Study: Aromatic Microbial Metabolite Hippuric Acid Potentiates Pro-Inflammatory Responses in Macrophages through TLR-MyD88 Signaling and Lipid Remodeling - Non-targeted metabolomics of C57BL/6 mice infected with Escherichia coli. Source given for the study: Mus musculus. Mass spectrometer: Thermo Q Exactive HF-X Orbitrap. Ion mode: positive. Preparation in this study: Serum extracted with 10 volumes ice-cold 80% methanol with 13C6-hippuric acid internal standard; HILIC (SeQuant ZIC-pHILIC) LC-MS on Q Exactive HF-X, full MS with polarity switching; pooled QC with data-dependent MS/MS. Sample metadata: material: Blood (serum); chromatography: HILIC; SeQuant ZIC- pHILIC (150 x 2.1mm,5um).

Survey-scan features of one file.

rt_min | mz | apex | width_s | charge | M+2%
2.83 | 164.1367 | 2.0e5 | 62 | - | -
2.83 | 340.7464 | 2.0e5 | 7 | - | -
2.83 | 69.0702 | 1.5e5 | 233 | - | -
2.83 | 257.1793 | 1.5e5 | 29 | - | -
2.83 | 110.1049 | 1.5e5 | 37 | - | -
2.83 | 336.1812 | 1.4e5 | 33 | - | -
2.83 | 207.1596 | 1.2e5 | 34 | - | -
2.85 | 126.0666 | 5.6e5 | 6 | - | -
2.85 | 177.0875 | 5.5e5 | 3 | - | -
2.85 | 548.2030 | 3.1e5 | 4 | - | -
2.85 | 337.2602 | 3.1e5 | 6 | - | -
2.85 | 101.0712 | 2.6e5 | 15 | - | -
2.85 | 129.0662 | 1.9e5 | 11 | - | -
2.85 | 318.1553 | 1.9e5 | 24 | - | -
2.85 | 106.0655 | 1.7e5 | 109 | - | -
2.85 | 72.0810 | 1.4e5 | 21 | - | -
2.87 | 204.1235 | 1.1e6 | 9 | - | -
2.87 | 137.1329 | 1.3e5 | 103 | - | -
2.89 | 164.0922 | 3.0e5 | 6 | - | -
2.89 | 264.2539 | 1.1e5 | 23 | - | -
2.90 | 172.0973 | 6.2e5 | 108 | - | -
2.90 | 366.1684 | 1.6e5 | 8 | - | -
2.90 | 251.0006 | 1.5e5 | 97 | - | -
2.90 | 143.0707 | 1.5e5 | 51 | - | -
2.90 | 199.1334 | 1.1e5 | 19 | - | -
2.92 | 204.0878 | 1.2e5 | 12 | - | -
2.94 | 194.0851 | 5.4e6 | 11 | - | -
2.94 | 134.0816 | 1.7e5 | 15 | - | -
2.94 | 206.1029 | 1.3e5 | 17 | - | -
2.96 | 343.2064 | 1.0e5 | 14 | - | -
3.00 | 253.2167 | 1.1e5 | 11 | - | -
3.00 | 196.1186 | 1.1e5 | 16 | - | -
3.02 | 218.1029 | 1.9e5 | 11 | - | -
3.02 | 532.4404 | 1.5e5 | 216 | - | -
3.04 | 204.1600 | 1.2e5 | 89 | - | -
3.04 | 192.1236 | 1.2e5 | 12 | - | -
3.05 | 183.0786 | 1.7e5 | 157 | - | -
3.05 | 212.1063 | 1.2e5 | 18 | - | -
3.07 | 100.0760 | 1.7e6 | 52 | - | -
3.09 | 119.0900 | 5.4e5 | 35 | - | -
3.09 | 174.0847 | 1.5e5 | 34 | - | -
3.09 | 166.0868 | 1.1e5 | 14 | - | -
3.11 | 141.1139 | 4.1e6 | 14 | - | -
3.13 | 147.1020 | 1.7e5 | 32 | - | -
3.17 | 79.0215 | 1.3e6 | 189 | - | -
3.17 | 212.0900 | 3.9e5 | 26 | - | -
3.17 | 164.0922 | 3.5e5 | 12 | - | -
3.17 | 356.2801 | 2.2e5 | 279 | - | -
3.17 | 244.2276 | 1.3e5 | 46 | - | -
3.19 | 146.0816 | 2.4e5 | 15 | - | -
3.19 | 150.0635 | 1.1e5 | 24 | - | -
3.20 | 332.1498 | 1.2e5 | 27 | - | -
3.22 | 300.1447 | 1.3e5 | 75 | - | -
3.22 | 97.1015 | 1.1e5 | 17 | - | -
3.22 | 325.1763 | 1.1e5 | 10 | - | -
3.22 | 154.0867 | 1.1e5 | 15 | - | -
3.24 | 118.1229 | 2.5e5 | 26 | - | -
3.24 | 446.1207 | 1.5e5 | 103 | - | -
3.24 | 90.0553 | 1.1e5 | 23 | - | -
3.26 | 141.1139 | 4.4e6 | 10 | - | -
3.28 | 195.0658 | 1.2e5 | 65 | - | -
3.28 | 88.0396 | 1.1e5 | 16 | - | -
3.32 | 155.1435 | 1.3e5 | 25 | - | -
3.34 | 212.0903 | 4.1e5 | 16 | - | -
3.34 | 105.0701 | 1.9e5 | 27 | - | -
3.34 | 214.1265 | 1.2e5 | 28 | - | -
3.36 | 126.1029 | 1.2e5 | 27 | - | -
3.37 | 610.1853 | 2.3e5 | 217 | - | -
3.37 | 299.2587 | 1.3e5 | 60 | - | -
3.37 | 149.0271 | 1.3e5 | 19 | - | -
3.39 | 79.0214 | 1.3e6 | 6 | - | -
3.39 | 87.0637 | 1.2e5 | 43 | - | -
3.41 | 151.0758 | 1.0e5 | 7 | - | -
3.43 | 392.2883 | 2.1e5 | 90 | - | -
3.43 | 100.0396 | 1.1e5 | 21 | - | -
3.45 | 281.2481 | 1.2e5 | 12 | - | -
3.45 | 263.2374 | 1.2e5 | 12 | - | -
3.49 | 192.1235 | 1.3e5 | 14 | - | -
3.49 | 212.1284 | 1.1e5 | 32 | - | -
3.51 | 327.0786 | 1.4e5 | 80 | - | -
3.51 | 141.1278 | 1.3e5 | 55 | - | -
3.51 | 113.0349 | 1.1e5 | 94 | - | -
3.51 | 301.2056 | 1.1e5 | 12 | - | -
3.53 | 278.2482 | 1.1e5 | 5 | - | -
3.54 | 212.0897 | 4.1e5 | 24 | - | -
3.54 | 134.1179 | 2.1e5 | 24 | - | -
3.56 | 216.1963 | 1.2e5 | 8 | - | -
3.56 | 265.1804 | 1.1e5 | 70 | - | -
3.58 | 256.2640 | 1.1e5 | 43 | - | -
3.60 | 150.1129 | 1.7e5 | 48 | - | -
3.60 | 325.1764 | 1.2e5 | 12 | - | -
3.62 | 122.0816 | 3.6e6 | 28 | - | -
3.62 | 155.1183 | 1.5e5 | 190 | - | -
3.62 | 114.0897 | 1.4e5 | 8 | - | -
3.62 | 253.2168 | 1.0e5 | 42 | - | -
3.64 | 141.1139 | 4.8e6 | 23 | - | -
3.64 | 140.0111 | 1.7e5 | 146 | - | -
3.66 | 124.0972 | 3.2e6 | 19 | - | -
3.66 | 204.0879 | 1.3e5 | 71 | - | -
3.66 | 332.3317 | 1.3e5 | 46 | - | -
3.66 | 163.0394 | 1.2e5 | 51 | - | -
3.68 | 101.0794 | 1.4e5 | 19 | - | -
3.68 | 90.0553 | 1.2e5 | 18 | - | -
3.70 | 162.1129 | 6.1e5 | 23 | - | -
3.70 | 135.1171 | 2.1e5 | 43 | - | -
3.71 | 172.1336 | 2.0e6 | 49 | - | -
3.71 | 156.0520 | 2.9e5 | 156 | - | -
3.73 | 200.1651 | 1.3e5 | 86 | - | -
3.75 | 199.1334 | 1.3e5 | 33 | - | -
3.77 | 154.0867 | 1.2e5 | 59 | - | -
3.77 | 246.1706 | 1.2e5 | 44 | - | -
3.79 | 61.0400 | 2.3e6 | 61 | - | -
3.79 | 304.3003 | 1.1e5 | 24 | - | -
3.81 | 141.1139 | 5.3e6 | 19 | - | -
3.81 | 172.1336 | 2.0e6 | 57 | - | -
3.81 | 135.1047 | 1.2e5 | 9 | - | -
3.81 | 113.0713 | 1.1e5 | 11 | - | -
3.81 | 163.0394 | 1.1e5 | 15 | - | -
3.81 | 212.1053 | 1.1e5 | 17 | - | -
3.81 | 104.0458 | 1.0e5 | 27 | - | -
3.83 | 515.4139 | 1.2e5 | 17 | - | -
3.83 | 150.0918 | 1.1e5 | 41 | - | -
3.85 | 86.0603 | 1.9e6 | 32 | - | -
3.85 | 131.0859 | 1.2e5 | 94 | - | -
3.87 | 325.1764 | 1.3e5 | 8 | - | -
3.87 | 232.1913 | 1.2e5 | 170 | - | -
3.87 | 149.1329 | 1.1e5 | 41 | - | -
3.88 | 127.0757 | 4.6e5 | 79 | - | -
3.88 | 149.0966 | 1.3e5 | 150 | - | -
3.92 | 214.1266 | 1.1e5 | 51 | - | -
3.94 | 83.0606 | 1.2e6 | 39 | - | -
3.98 | 173.0813 | 1.6e6 | 20 | - | -
3.98 | 183.1749 | 1.1e5 | 14 | - | -
3.98 | 213.1490 | 1.1e5 | 66 | - | -
4.02 | 114.0893 | 2.1e5 | 33 | - | -
4.02 | 135.0989 | 1.4e5 | 95 | - | -
4.02 | 181.0864 | 1.1e5 | 41 | - | -
4.04 | 136.0622 | 1.8e5 | 24 | - | -
4.04 | 149.0202 | 1.2e5 | 41 | - | -
4.05 | 192.1235 | 1.3e5 | 99 | - | -
4.05 | 164.0792 | 1.1e5 | 16 | - | -
4.07 | 202.1807 | 2.1e6 | 20 | - | -
4.07 | 124.0873 | 2.0e5 | 19 | - | -
4.07 | 156.0812 | 1.3e5 | 8 | - | -
4.07 | 146.1179 | 1.1e5 | 8 | - | -
4.09 | 131.0707 | 1.0e5 | 22 | - | -
4.11 | 141.1138 | 5.0e6 | 9 | - | -
4.13 | 79.0215 | 1.3e6 | 46 | - | -
4.13 | 611.1857 | 1.4e5 | 80 | - | -
4.13 | 314.1797 | 1.3e5 | 23 | - | -
4.13 | 167.1476 | 1.2e5 | 10 | - | -
4.13 | 325.1764 | 1.1e5 | 22 | - | -
4.13 | 216.1236 | 1.1e5 | 6 | - | -
4.15 | 258.1705 | 9.4e5 | 15 | 1 | -
4.15 | 263.2375 | 1.1e5 | 33 | - | -
4.17 | 396.9168 | 1.2e5 | 145 | - | -
4.19 | 210.1342 | 2.1e6 | 25 | 1 | -
4.19 | 173.0813 | 1.7e6 | 26 | - | -
4.21 | 207.1749 | 2.0e5 | 232 | - | -
4.21 | 141.1277 | 1.2e5 | 44 | - | -
4.21 | 143.0707 | 1.0e5 | 25 | - | -
4.22 | 135.0996 | 1.2e5 | 9 | - | -
4.22 | 149.0273 | 1.0e5 | 35 | - | -
4.24 | 141.1139 | 5.0e6 | 7 | - | -
4.24 | 299.2586 | 1.4e5 | 29 | - | -
4.24 | 100.0396 | 1.1e5 | 57 | - | -
4.24 | 106.0866 | 1.0e5 | 93 | - | -
4.26 | 345.0876 | 6.3e5 | 20 | - | -
4.26 | 317.1001 | 3.1e5 | 19 | - | -
4.26 | 105.0702 | 2.1e5 | 51 | - | -
4.26 | 195.0658 | 1.1e5 | 16 | - | -
4.28 | 155.1435 | 1.2e5 | 56 | - | -
4.28 | 264.2538 | 1.2e5 | 100 | - | -
4.28 | 337.2603 | 1.2e5 | 58 | - | -
4.28 | 190.1442 | 1.1e5 | 19 | - | -
4.28 | 149.1329 | 1.0e5 | 18 | - | -
4.30 | 714.4702 | 1.5e6 | 14 | 1 | 11
4.30 | 473.1930 | 2.1e5 | 10 | - | -
4.32 | 132.0659 | 1.4e5 | 87 | - | -
4.34 | 190.1079 | 2.9e6 | 108 | - | -
4.34 | 212.0902 | 4.7e5 | 49 | - | -
4.34 | 346.0910 | 1.3e5 | 24 | - | -
4.34 | 376.2600 | 1.2e5 | 18 | - | -
4.34 | 182.1181 | 1.1e5 | 20 | - | -
4.34 | 393.2865 | 1.1e5 | 9 | - | -
4.34 | 110.1049 | 1.1e5 | 16 | - | -
4.34 | 212.1135 | 1.1e5 | 8 | - | -
4.36 | 79.0214 | 1.4e6 | 25 | - | -
4.36 | 284.3318 | 1.1e5 | 11 | - | -
4.36 | 297.2429 | 1.1e5 | 53 | - | -
4.38 | 114.0931 | 3.5e5 | 5 | - | -
4.38 | 124.0872 | 1.7e5 | 17 | - | -
4.38 | 86.0967 | 1.2e5 | 46 | - | -
4.38 | 336.1810 | 1.1e5 | 82 | - | -
4.40 | 150.0765 | 1.3e5 | 24 | - | -
4.40 | 253.2166 | 1.2e5 | 9 | - | -
4.40 | 244.2276 | 1.1e5 | 41 | - | -
4.41 | 199.1334 | 1.1e5 | 33 | - | -
4.43 | 243.1834 | 3.1e5 | 18 | 2 | -
4.45 | 212.0905 | 4.6e5 | 29 | - | -
